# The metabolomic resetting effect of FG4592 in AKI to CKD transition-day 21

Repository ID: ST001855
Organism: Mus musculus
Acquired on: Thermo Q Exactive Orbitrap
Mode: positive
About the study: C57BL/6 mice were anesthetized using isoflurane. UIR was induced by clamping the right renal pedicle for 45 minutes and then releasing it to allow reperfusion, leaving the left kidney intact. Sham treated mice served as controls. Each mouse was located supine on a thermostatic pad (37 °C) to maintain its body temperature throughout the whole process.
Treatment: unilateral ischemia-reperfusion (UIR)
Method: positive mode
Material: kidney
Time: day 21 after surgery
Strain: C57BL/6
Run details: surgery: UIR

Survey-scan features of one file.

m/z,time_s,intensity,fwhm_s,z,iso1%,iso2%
240.1,352,1.4e6,6,1,19,-
127.1,352,8.3e5,6,-,-,-
199.2,352,7.4e5,20,-,-,-
114.1,352,6.7e5,30,-,-,-
111.1,352,5.4e5,5,-,-,-
285.1,352,4.0e5,9,-,-,-
281.2,352,3.8e5,5,-,-,-
99.0,352,3.0e5,33,-,-,-
171.1,354,2.0e6,6,-,-,-
208.1,354,5.9e5,6,-,-,-
325.2,354,5.8e5,16,-,-,-
156.0,354,4.2e5,10,-,-,-
99.0,354,3.9e5,219,-,-,-
140.1,354,2.8e5,6,-,-,-
125.1,354,2.2e5,6,-,-,-
146.1,356,1.6e6,9,1,4,-
145.0,356,1.1e6,15,-,-,-
302.2,356,9.2e5,6,-,-,-
99.1,356,2.7e5,17,-,-,-
182.1,356,2.6e5,12,-,-,-
273.1,356,2.5e5,6,-,-,-
311.1,357,2.3e6,5,-,-,-
167.1,357,9.0e5,12,-,-,-
199.2,357,8.4e5,44,-,-,-
206.1,357,3.3e5,22,1,22,-
251.1,357,2.5e5,11,-,-,-
228.0,357,2.2e5,254,-,-,-
297.1,358,2.9e6,6,1,17,18
224.1,358,8.0e5,8,-,-,-
223.1,358,5.0e5,16,-,-,-
230.1,358,3.7e5,9,-,-,-
403.2,358,3.4e5,6,-,-,-
298.1,360,3.8e6,8,1,14,-
384.1,360,3.4e6,5,1,23,-
258.1,360,1.4e6,5,1,11,-
301.1,360,8.6e5,30,-,-,-
102.1,360,8.2e5,9,-,-,-
144.1,360,6.6e5,12,-,-,-
153.1,360,6.0e5,6,-,-,-
252.1,360,5.7e5,5,-,-,-
138.1,360,3.8e5,8,-,-,-
133.1,360,3.1e5,11,-,-,-
219.1,360,2.7e5,6,-,-,-
181.1,360,2.3e5,12,-,-,-
160.1,360,2.1e5,46,-,-,-
189.1,360,2.0e5,8,-,-,-
312.1,362,1.8e6,6,-,-,-
252.1,362,9.3e5,5,-,-,-
217.1,362,6.7e5,8,-,-,-
114.1,362,6.2e5,21,-,-,-
180.1,362,4.7e5,6,-,-,-
160.1,362,2.7e5,18,-,-,-
181.1,362,2.7e5,6,-,-,-
154.0,362,2.3e5,56,-,-,-
172.2,362,2.2e5,15,-,-,-
217.2,362,2.2e5,17,-,-,-
205.1,363,2.5e6,20,-,-,-
240.2,363,2.1e6,6,1,4,-
250.0,363,2.1e6,6,-,-,-
195.1,363,2.1e6,6,1,10,-
123.1,363,1.7e6,29,-,-,-
116.1,363,1.3e6,26,1,14,-
382.1,363,1.3e6,7,1,21,-
224.1,363,9.0e5,17,-,-,-
217.1,363,8.8e5,6,-,-,-
227.1,363,6.8e5,8,1,18,-
128.1,363,3.2e5,15,-,-,-
273.2,363,3.1e5,8,-,-,-
140.1,363,3.0e5,25,-,-,-
169.1,363,2.6e5,9,-,-,-
125.1,363,2.2e5,29,-,-,-
179.1,363,2.1e5,23,-,-,-
138.1,365,3.7e5,6,-,-,-
163.0,365,2.3e5,52,-,-,-
324.2,366,2.9e6,14,1,20,-
128.1,366,2.7e6,4,-,-,-
171.1,366,2.2e6,9,-,-,-
102.1,366,1.8e6,8,-,-,-
120.1,366,1.3e6,6,-,-,-
170.0,366,9.6e5,11,1,20,-
184.1,366,7.9e5,6,1,11,-
461.2,366,6.3e5,9,-,-,-
188.1,366,5.5e5,7,-,-,-
120.1,366,4.4e5,22,-,-,-
192.1,366,3.2e5,11,-,-,-
187.1,366,3.0e5,17,-,-,-
152.1,366,2.8e5,21,-,-,-
238.0,366,2.5e5,8,-,-,-
236.0,366,2.1e5,11,-,-,-
196.1,368,1.0e6,6,-,-,-
145.1,368,9.8e5,8,-,-,-
184.2,368,7.4e5,4,1,12,-
279.1,368,5.8e5,6,-,-,-
214.1,368,2.3e5,11,-,-,-
243.2,369,2.8e6,4,-,-,-
485.4,369,1.9e6,6,-,-,-
102.1,369,1.7e6,9,-,-,-
102.0,369,8.5e5,15,-,-,-
391.3,369,7.3e5,18,-,-,-
308.0,369,5.6e5,6,-,-,-
167.0,369,4.6e5,22,-,-,-
183.1,369,4.2e5,6,-,-,-
99.5,369,3.6e5,52,-,-,-
206.1,369,3.1e5,18,-,-,-
169.1,369,2.0e5,9,-,-,-
190.1,371,1.0e6,8,1,15,-
153.0,371,8.2e5,56,-,-,-
393.2,371,5.4e5,6,-,-,-
158.1,371,4.9e5,39,-,-,-
260.1,371,4.3e5,11,-,-,-
133.1,371,3.7e5,12,-,-,-
178.1,371,3.7e5,6,-,-,-
172.1,371,3.1e5,8,-,-,-
203.1,371,3.1e5,11,-,-,-
223.1,371,2.8e5,5,-,-,-
152.1,371,2.3e5,19,-,-,-
178.1,372,1.3e6,6,-,-,-
529.3,372,8.9e5,6,-,-,-
126.1,372,6.7e5,9,-,-,-
376.1,372,5.7e5,5,-,-,-
232.1,372,3.7e5,6,-,-,-
165.1,372,2.8e5,6,-,-,-
252.1,372,2.8e5,9,-,-,-
174.1,372,2.3e5,20,-,-,-
178.1,374,9.0e5,8,-,-,-
170.1,374,5.9e5,8,-,-,-
138.1,374,3.5e5,6,-,-,-
324.2,375,2.8e6,28,-,-,-
232.2,375,2.6e6,5,1,12,-
205.1,375,2.1e6,6,-,-,-
200.0,375,1.3e6,103,-,-,-
190.0,375,1.2e6,61,-,-,-
144.1,375,8.6e5,20,1,8,-
301.1,375,8.5e5,6,1,21,-
170.1,375,8.3e5,6,-,-,-
144.1,375,6.6e5,15,1,10,-
310.0,375,6.1e5,11,-,-,-
187.1,375,3.0e5,26,-,-,-
423.2,375,2.9e5,9,-,-,-
100.1,375,2.6e5,18,-,-,-
137.1,375,2.5e5,20,-,-,-
151.1,375,2.0e5,8,-,-,-
127.0,377,1.5e6,14,-,-,-
151.1,377,3.4e5,8,-,-,-
176.1,377,2.1e5,8,-,-,-
303.2,378,2.3e6,5,-,-,-
208.1,378,7.9e5,8,-,-,-
237.1,378,5.8e5,14,1,14,-
255.1,378,5.4e5,6,-,-,-
237.2,378,3.2e5,22,1,25,-
100.1,378,2.6e5,49,-,-,-
276.2,378,2.4e5,5,-,-,-
211.1,378,2.2e5,14,-,-,-
171.1,380,2.1e6,8,1,10,6
113.0,380,1.5e6,6,-,-,-
224.1,380,7.4e5,8,-,-,-
153.1,380,2.4e5,53,-,-,-
137.0,382,3.5e6,35,1,13,7
243.2,382,2.8e6,6,-,-,-
151.1,382,1.8e6,6,-,-,-
102.1,382,1.5e6,8,-,-,-
116.1,382,1.4e6,19,-,-,-
127.0,382,1.3e6,11,-,-,-
102.1,382,1.1e6,34,-,-,-
172.0,382,8.8e5,290,1,14,-
126.1,382,7.5e5,11,1,16,-
167.0,382,5.3e5,14,1,19,-
146.1,382,4.0e5,16,-,-,-
185.1,382,3.8e5,6,-,-,-
281.2,382,3.8e5,18,-,-,-
252.2,382,2.3e5,8,-,-,-
521.3,383,4.1e6,5,-,-,-
232.2,383,1.9e6,5,-,-,-
523.3,383,1.2e6,5,-,-,-
145.0,383,1.1e6,40,-,-,-
229.2,383,1.1e6,8,-,-,-
129.1,383,4.3e5,12,-,-,-
222.1,383,3.0e5,26,-,-,-
110.5,383,2.0e5,11,-,-,-
127.0,385,1.3e6,19,-,-,-
247.1,385,9.1e5,8,-,-,-
121.0,385,8.6e5,8,-,-,-
258.1,385,8.5e5,6,1,9,-
126.1,385,6.2e5,9,-,-,-
114.1,385,5.1e5,69,-,-,-
158.0,385,3.0e5,311,-,-,-
205.1,385,2.6e5,6,-,-,-
122.1,385,2.4e5,23,-,-,-
268.1,385,2.2e5,84,-,-,-
182.1,385,2.1e5,12,-,-,-
204.1,386,4.1e6,6,1,14,7
194.1,386,3.3e6,5,1,11,-
264.2,386,2.4e6,5,-,-,-
111.0,386,1.0e6,58,-,-,-
144.1,386,9.2e5,15,-,-,-
90.5,386,5.6e5,17,-,-,-
151.1,386,5.0e5,61,-,-,-
601.3,386,4.1e5,9,1,26,-
140.1,386,2.9e5,14,-,-,-
171.1,386,2.8e5,47,-,-,-
